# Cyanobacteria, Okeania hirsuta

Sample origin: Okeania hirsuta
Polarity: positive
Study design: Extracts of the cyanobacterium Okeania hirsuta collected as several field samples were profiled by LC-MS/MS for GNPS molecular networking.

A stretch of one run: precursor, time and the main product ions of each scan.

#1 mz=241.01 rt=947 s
mass/charge | 109.000 | 127.082 | 131.173 | 137.166 | 154.945 | 170.808 | 177.184 | 186.877 | 199.143 | 212.205 | 216.179 | 223.123 | 226.105 | 234.852
I | 189 | 103 | 78 | 83 | 135 | 111 | 192 | 138 | 133 | 71 | 209 | 999 | 358 | 61

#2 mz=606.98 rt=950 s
mass/charge | 186.943 | 227.271 | 271.328 | 369.411 | 379.172 | 381.230 | 408.249 | 416.202 | 495.986 | 497.150 | 546.878 | 547.489 | 553.385 | 589.316
I | 83 | 165 | 217 | 57 | 134 | 574 | 56 | 71 | 58 | 95 | 85 | 105 | 134 | 999

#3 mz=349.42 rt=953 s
mass/charge | 235.815 | 248.991 | 273.305 | 279.219 | 281.222 | 281.854 | 289.071 | 307.269 | 308.144 | 317.152 | 318.152 | 321.170 | 331.183 | 339.683
I | 146 | 71 | 88 | 303 | 125 | 240 | 59 | 97 | 60 | 999 | 337 | 121 | 359 | 157

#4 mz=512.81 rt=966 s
mass/charge | 309.929 | 357.254 | 435.326 | 438.889 | 440.143 | 454.012 | 458.266 | 474.447 | 477.225 | 482.384 | 485.852 | 494.533 | 495.348 | 503.552
I | 326 | 158 | 127 | 369 | 999 | 117 | 146 | 231 | 268 | 120 | 171 | 346 | 408 | 245

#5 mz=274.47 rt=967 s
mass/charge | 83.003 | 85.021 | 97.023 | 98.862 | 108.992 | 146.117 | 164.135 | 200.122 | 216.944 | 238.207 | 246.070 | 247.247 | 265.115 | 267.835
I | 171 | 999 | 80 | 152 | 65 | 56 | 66 | 153 | 58 | 126 | 153 | 72 | 211 | 97

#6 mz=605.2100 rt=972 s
mass/charge | 249.071 | 341.038 | 348.091 | 379.233 | 507.337 | 551.376 | 572.504 | 574.418 | 587.195 | 588.069
I | 27 | 100 | 12 | 757 | 20 | 13 | 13 | 14 | 999 | 10

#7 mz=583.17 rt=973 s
mass/charge | 265.217 | 283.007 | 339.344 | 343.252 | 344.089 | 353.282 | 354.233 | 357.280 | 525.441 | 528.448 | 550.983 | 563.412 | 564.191 | 565.121
I | 350 | 204 | 588 | 44 | 52 | 260 | 453 | 999 | 56 | 58 | 53 | 46 | 184 | 298

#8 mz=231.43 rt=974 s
mass/charge | 95.055 | 106.943 | 109.006 | 118.951 | 121.027 | 123.113 | 132.985 | 135.114 | 147.049 | 149.180 | 153.029 | 161.025 | 175.122 | 189.080
I | 150 | 213 | 180 | 210 | 384 | 190 | 552 | 521 | 591 | 803 | 131 | 999 | 849 | 373

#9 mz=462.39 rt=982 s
mass/charge | 337.375 | 342.121 | 390.097 | 401.480 | 403.232 | 408.144 | 419.129 | 422.765 | 426.296 | 427.275 | 430.180 | 444.263 | 445.324 | 446.091
I | 15 | 14 | 14 | 13 | 19 | 26 | 40 | 22 | 999 | 260 | 33 | 113 | 60 | 13

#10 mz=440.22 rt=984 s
mass/charge | 147.932 | 148.923 | 167.056 | 206.035 | 224.036 | 238.023 | 280.181 | 354.103 | 372.271 | 386.115 | 390.185 | 404.116 | 408.220 | 421.993
I | 19 | 13 | 12 | 10 | 11 | 20 | 10 | 82 | 22 | 78 | 306 | 20 | 999 | 842

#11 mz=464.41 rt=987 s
mass/charge | 166.216 | 279.172 | 289.260 | 328.037 | 406.802 | 426.307 | 427.296 | 428.344 | 429.352 | 432.350 | 433.253 | 436.192 | 446.204 | 447.086
I | 21 | 19 | 19 | 18 | 16 | 999 | 293 | 163 | 45 | 59 | 33 | 15 | 181 | 31

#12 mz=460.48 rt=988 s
mass/charge | 279.111 | 295.278 | 334.299 | 335.355 | 400.002 | 410.271 | 411.379 | 414.364 | 424.212 | 428.243 | 429.381 | 442.266 | 443.397 | 446.429
I | 19 | 11 | 297 | 106 | 14 | 999 | 276 | 17 | 14 | 566 | 190 | 508 | 138 | 17

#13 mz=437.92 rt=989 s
mass/charge | 240.080 | 310.783 | 321.292 | 360.420 | 361.133 | 380.038 | 401.711 | 402.679 | 405.369 | 406.375 | 411.100 | 420.265 | 422.228 | 422.965
I | 263 | 525 | 381 | 646 | 185 | 258 | 609 | 326 | 726 | 359 | 209 | 999 | 217 | 485

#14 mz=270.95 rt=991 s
mass/charge | 88.122 | 91.122 | 147.150 | 158.949 | 173.060 | 225.043 | 228.862 | 243.052 | 247.145 | 252.283 | 253.186 | 254.225 | 256.003 | 265.144
I | 200 | 167 | 169 | 230 | 273 | 150 | 449 | 769 | 287 | 246 | 281 | 999 | 241 | 751

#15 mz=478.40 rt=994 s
mass/charge | 187.036 | 204.098 | 279.268 | 363.076 | 386.286 | 414.316 | 415.361 | 424.233 | 432.237 | 442.283 | 443.294 | 450.312 | 451.463 | 460.269
I | 61 | 114 | 82 | 132 | 61 | 361 | 106 | 128 | 98 | 999 | 259 | 218 | 62 | 205

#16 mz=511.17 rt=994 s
mass/charge | 360.160 | 380.288 | 381.145 | 388.243 | 394.745 | 419.940 | 434.032 | 435.308 | 438.302 | 464.417 | 473.139 | 475.301 | 492.819 | 501.393
I | 141 | 160 | 116 | 999 | 96 | 330 | 124 | 139 | 119 | 103 | 101 | 252 | 285 | 277

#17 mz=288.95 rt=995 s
mass/charge | 83.912 | 87.992 | 90.886 | 106.095 | 151.015 | 158.977 | 176.992 | 190.798 | 194.081 | 204.767 | 220.825 | 227.167 | 228.210 | 280.138
I | 22 | 353 | 54 | 432 | 22 | 111 | 83 | 52 | 27 | 75 | 174 | 999 | 168 | 24

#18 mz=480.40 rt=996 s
mass/charge | 203.989 | 260.280 | 279.225 | 365.062 | 366.151 | 414.313 | 424.313 | 434.300 | 442.286 | 443.306 | 444.390 | 452.298 | 453.477 | 462.228
I | 80 | 60 | 54 | 183 | 60 | 309 | 73 | 143 | 999 | 213 | 145 | 320 | 54 | 203

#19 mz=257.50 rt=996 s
mass/charge | 84.973 | 86.018 | 87.979 | 89.052 | 90.002 | 102.023 | 103.052 | 119.116 | 131.164 | 154.936 | 236.275 | 239.268 | 248.723 | 253.243
I | 23 | 37 | 999 | 313 | 13 | 133 | 130 | 14 | 15 | 23 | 24 | 51 | 22 | 12

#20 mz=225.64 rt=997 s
mass/charge | 82.975 | 95.024 | 109.073 | 111.060 | 122.974 | 133.072 | 137.108 | 165.045 | 166.163 | 167.157 | 179.109 | 190.133 | 207.232 | 208.118
I | 315 | 589 | 691 | 641 | 464 | 340 | 528 | 469 | 423 | 430 | 293 | 409 | 999 | 446

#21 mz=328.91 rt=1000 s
mass/charge | 188.125 | 201.770 | 230.274 | 231.220 | 233.088 | 247.729 | 251.014 | 254.181 | 255.273 | 271.895 | 282.735 | 287.094 | 300.914 | 310.848
I | 119 | 363 | 116 | 149 | 190 | 177 | 197 | 112 | 219 | 117 | 177 | 230 | 999 | 603

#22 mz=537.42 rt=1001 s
mass/charge | 185.038 | 203.116 | 259.108 | 331.231 | 333.174 | 375.363 | 392.111 | 392.889 | 445.534 | 446.344 | 469.062 | 479.407 | 509.195 | 519.370
I | 37 | 27 | 37 | 25 | 241 | 41 | 141 | 999 | 94 | 30 | 62 | 239 | 49 | 66

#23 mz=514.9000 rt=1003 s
mass/charge | 236.296 | 318.358 | 437.286 | 440.912 | 455.812 | 460.217 | 465.386 | 468.302 | 478.356 | 479.408 | 485.223 | 487.136 | 496.148 | 496.871
I | 255 | 263 | 247 | 248 | 253 | 466 | 210 | 321 | 999 | 574 | 205 | 608 | 984 | 282

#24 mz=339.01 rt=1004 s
mass/charge | 136.923 | 148.963 | 151.049 | 163.126 | 211.032 | 239.300 | 265.266 | 269.315 | 285.176 | 293.183 | 295.290 | 303.362 | 311.967 | 321.366
I | 50 | 38 | 42 | 72 | 39 | 54 | 39 | 44 | 70 | 353 | 46 | 165 | 37 | 999

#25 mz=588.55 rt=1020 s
mass/charge | 248.265 | 249.235 | 279.161 | 280.214 | 304.272 | 332.273 | 361.672 | 363.364 | 474.563 | 531.463 | 532.452 | 556.448 | 557.465 | 570.290
I | 107 | 52 | 999 | 149 | 67 | 200 | 47 | 299 | 79 | 158 | 77 | 491 | 204 | 52

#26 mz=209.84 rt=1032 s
mass/charge | 109.022 | 123.999 | 130.927 | 132.095 | 138.944 | 139.956 | 145.958 | 151.807 | 152.940 | 167.162 | 168.057 | 174.157 | 180.974 | 191.142
I | 90 | 92 | 287 | 135 | 450 | 805 | 92 | 73 | 72 | 999 | 254 | 69 | 171 | 439

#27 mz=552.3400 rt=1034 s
mass/charge | 263.171 | 279.828 | 280.874 | 295.169 | 296.175 | 305.381 | 306.162 | 311.050 | 327.020 | 328.271 | 330.055 | 335.823 | 519.152 | 520.222
I | 81 | 141 | 661 | 790 | 166 | 69 | 59 | 999 | 76 | 217 | 812 | 64 | 630 | 208

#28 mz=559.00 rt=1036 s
mass/charge | 301.202 | 302.189 | 522.320 | 526.095 | 538.214
I | 999 | 993 | 13 | 27 | 112

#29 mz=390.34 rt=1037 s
mass/charge | 249.991 | 272.167 | 300.142 | 301.185 | 318.185 | 319.180
I | 14 | 11 | 260 | 46 | 999 | 141

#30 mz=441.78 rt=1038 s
mass/charge | 202.240 | 352.434 | 354.960 | 367.969 | 372.347 | 383.256 | 392.156 | 399.337 | 403.380 | 409.185 | 410.233 | 414.426 | 423.487 | 424.322
I | 333 | 312 | 355 | 495 | 311 | 480 | 999 | 403 | 417 | 905 | 900 | 328 | 500 | 514
